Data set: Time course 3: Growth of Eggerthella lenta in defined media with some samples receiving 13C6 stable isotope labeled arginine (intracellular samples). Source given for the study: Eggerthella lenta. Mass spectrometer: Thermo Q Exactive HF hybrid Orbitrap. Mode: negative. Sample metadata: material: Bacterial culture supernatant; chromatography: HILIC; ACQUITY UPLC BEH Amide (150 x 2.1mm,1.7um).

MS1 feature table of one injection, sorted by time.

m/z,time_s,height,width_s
115.9439,575,3.0e4,20
61.9975,575,2.3e4,19
116.9524,575,1.9e4,19
128.0620,575,1.1e4,61
342.8745,575,7.0e3,44
90.9886,576,3.7e4,9
91.0003,576,2.0e4,13
61.9797,576,1.8e4,17
116.9063,576,1.7e4,8
115.9159,576,1.3e4,18
96.9873,576,1.2e4,48
116.0582,576,1.0e4,50
96.9521,576,9.2e3,46
91.0069,577,1.9e4,9
100.9050,577,8.1e3,13
296.8719,579,1.1e4,17
186.8882,579,7.2e3,13
108.0456,579,6.7e3,43
260.9165,580,6.1e4,13
266.8824,580,4.2e4,16
148.9391,580,2.5e4,11
334.8702,580,2.0e4,27
61.9791,580,2.0e4,9
200.8904,580,2.0e4,15
218.8768,580,1.9e4,42
396.8915,580,1.6e4,13
357.8502,580,1.3e4,6
144.8916,580,1.2e4,13
410.8430,580,1.2e4,9
163.9136,580,1.2e4,13
112.9638,580,1.1e4,13
318.8540,580,1.1e4,26
150.9345,580,1.1e4,6
348.8216,580,9.3e3,9
298.8203,580,8.8e3,9
359.8455,580,8.8e3,7
102.9337,580,8.4e3,14
414.8133,580,8.1e3,8
150.0019,580,7.5e3,31
182.9004,580,7.1e3,14
